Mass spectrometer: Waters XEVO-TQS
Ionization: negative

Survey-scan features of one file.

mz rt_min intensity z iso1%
452.286 10.72 3.1e6 - -
281.045 10.72 2.9e6 - -
451.966 10.72 2.3e6 - -
252.813 10.72 2.2e6 - -
269.138 10.72 1.9e6 - -
340.581 10.72 1.6e6 - -
340.197 10.76 5.3e6 - -
478.915 10.76 4.6e6 - -
326.561 10.76 4.5e6 - -
118.881 10.76 2.5e6 - -
280.853 10.76 2.3e6 - -
340.325 10.80 5.7e6 - -
296.474 10.80 2.4e6 - -
326.882 10.80 2.2e6 - -
313.246 10.80 2.2e6 - -
150.445 10.80 1.9e6 - -
421.944 10.80 1.8e6 - -
269.394 10.80 1.7e6 - -
477.763 10.85 6.8e6 - -
339.557 10.85 6.1e6 - -
451.710 10.85 2.5e6 - -
180.279 10.85 2.2e6 - -
180.023 10.85 2.0e6 - -
298.202 10.85 1.4e6 - -
179.703 10.89 2.2e6 - -
267.154 10.89 2.1e6 - -
76.497 10.89 2.0e6 - -
253.261 10.89 1.6e6 - -
281.109 10.94 3.1e6 - -
312.606 10.94 2.7e6 - -
269.266 10.94 2.7e6 - -
281.237 10.94 2.6e6 - -
268.754 10.94 2.4e6 - -
223.557 10.94 2.4e6 - -
253.005 10.94 2.1e6 - -
284.950 10.94 1.8e6 - -
297.882 10.94 1.8e6 - -
241.034 10.98 3.0e6 - -
179.767 10.98 2.8e6 - -
312.734 10.98 2.8e6 - -
252.941 10.98 2.6e6 - -
180.215 10.98 2.3e6 - -
266.961 10.98 2.2e6 - -
240.714 10.98 2.1e6 - -
296.602 11.02 6.0e6 - -
340.901 11.02 2.9e6 - -
253.133 11.02 2.6e6 - -
327.394 11.02 2.1e6 - -
452.158 11.02 1.9e6 - -
312.990 11.07 3.6e6 - -
227.206 11.07 2.6e6 - -
76.817 11.07 2.5e6 - -
76.945 11.07 2.4e6 - -
226.950 11.07 2.2e6 - -
123.363 11.07 2.1e6 - -
76.625 11.07 2.0e6 - -
179.959 11.11 3.0e6 - -
297.818 11.11 2.5e6 - -
241.098 11.11 2.4e6 - -
269.330 11.11 2.4e6 - -
266.833 11.11 2.0e6 - -
180.087 11.11 2.0e6 - -
146.987 11.11 1.8e6 - -
227.014 11.11 1.5e6 - -
146.731 11.15 3.0e6 - -
125.476 11.15 2.8e6 - -
146.923 11.15 2.4e6 - -
281.301 11.15 2.2e6 - -
76.561 11.15 1.9e6 - -
223.749 11.15 1.9e6 - -
299.034 11.15 1.7e6 - -
451.774 11.20 3.5e6 - -
77.137 11.20 2.1e6 - -
478.531 11.24 7.4e6 - -
151.405 11.24 1.9e6 - -
240.906 11.24 1.4e6 - -
311.710 11.29 6.4e6 - -
227.142 11.29 3.1e6 - -
452.350 11.29 2.4e6 - -
253.197 11.29 2.1e6 - -
241.226 11.29 1.7e6 - -
311.518 11.33 8.8e6 - -
326.433 11.33 4.6e6 - -
313.246 11.33 2.9e6 - -
77.009 11.33 2.7e6 - -
479.619 11.33 2.6e6 - -
146.795 11.33 2.6e6 - -
240.970 11.33 2.3e6 - -
264.849 11.33 2.0e6 - -
226.822 11.33 1.7e6 - -
312.670 11.37 2.7e6 - -
422.392 11.37 2.7e6 - -
118.753 11.37 1.6e6 - -
297.114 11.42 9.8e6 - -
340.005 11.42 4.3e6 - -
327.074 11.42 3.3e6 - -
223.941 11.42 3.1e6 - -
297.882 11.42 2.2e6 - -
179.895 11.42 1.9e6 - -
325.921 11.46 6.2e6 - -
326.305 11.46 6.0e6 - -
326.241 11.46 6.0e6 - -
339.877 11.46 3.9e6 - -
326.818 11.46 2.9e6 - -
214.722 11.46 2.8e6 - -
340.837 11.46 2.1e6 - -
179.767 11.46 2.0e6 - -
452.222 11.46 1.9e6 - -
280.917 11.46 1.9e6 - -
225.669 11.46 1.9e6 - -
341.285 11.46 1.8e6 - -
223.493 11.46 1.6e6 - -
296.666 11.51 7.4e6 - -
450.814 11.51 5.7e6 - -
205.759 11.51 2.0e6 - -
118.881 11.51 1.8e6 - -
479.555 11.55 4.1e6 - -
326.946 11.55 3.1e6 - -
479.683 11.55 2.5e6 - -
119.201 11.55 1.8e6 - -
255.950 11.59 7.2e6 - -
479.235 11.59 4.7e6 - -
252.941 11.59 2.8e6 - -
223.685 11.59 2.7e6 - -
212.737 11.59 2.1e6 - -
227.270 11.59 2.1e6 - -
340.133 11.64 4.5e6 - -
297.626 11.64 2.8e6 - -
77.073 11.64 2.7e6 - -
214.786 11.64 2.6e6 - -
241.162 11.64 2.2e6 - -
285.015 11.64 2.0e6 - -
76.753 11.64 2.0e6 - -
156.975 11.64 2.0e6 - -
227.398 11.64 1.6e6 - -
180.151 11.68 3.3e6 - -
212.993 11.68 3.3e6 - -
281.365 11.68 2.8e6 - -
339.941 11.73 3.7e6 - -
312.542 11.73 3.7e6 - -
227.078 11.73 2.7e6 - -
266.897 11.73 2.7e6 - -
224.069 11.73 2.5e6 - -
118.817 11.73 2.4e6 - -
146.603 11.73 2.2e6 - -
227.014 11.73 1.9e6 - -
477.827 11.77 7.1e6 - -
280.789 11.77 3.2e6 - -
179.959 11.77 2.7e6 - -
268.754 11.77 2.0e6 - -
267.154 11.77 2.0e6 - -
241.418 11.77 1.6e6 - -
451.390 11.81 4.9e6 - -
327.010 11.81 3.3e6 - -
326.754 11.81 2.9e6 - -
324.449 11.81 2.8e6 - -
451.710 11.81 2.7e6 - -
312.030 11.86 5.0e6 - -
340.581 11.86 2.8e6 - -
253.326 11.86 2.4e6 - -
126.244 11.86 1.8e6 - -
203.518 11.86 1.7e6 - -
312.222 11.90 5.8e6 - -
479.107 11.90 3.5e6 - -
312.798 11.90 3.2e6 - -
281.173 11.90 2.8e6 - -
338.468 11.90 2.6e6 - -
223.813 11.90 2.1e6 - -
146.667 11.90 1.8e6 - -
209.792 11.90 1.8e6 - -
451.518 11.95 4.3e6 - -
340.389 11.95 3.4e6 - -
326.626 11.95 3.3e6 - -
95.256 11.95 2.1e6 - -
269.330 11.95 2.0e6 - -
449.597 11.99 5.0e6 - -
297.562 11.99 3.6e6 - -
269.138 11.99 2.4e6 - -
296.474 11.99 2.3e6 - -
341.093 11.99 1.7e6 - -
632.348 11.99 1.7e6 - -
576.468 11.99 1.6e6 - -
478.979 12.03 4.7e6 - -
327.266 12.03 3.7e6 - -
326.690 12.03 3.6e6 - -
312.862 12.03 3.1e6 - -
281.237 12.03 2.9e6 - -
151.405 12.03 2.8e6 - -
280.917 12.03 2.3e6 - -
252.877 12.03 2.3e6 - -
253.069 12.03 2.1e6 - -
326.882 12.08 4.8e6 - -
326.498 12.08 4.7e6 - -
297.498 12.08 4.1e6 - -
313.118 12.08 4.0e6 - -
341.285 12.08 2.0e6 - -
422.072 12.08 1.8e6 - -
223.877 12.12 2.9e6 - -
205.951 12.12 2.4e6 - -
313.182 12.12 2.4e6 - -
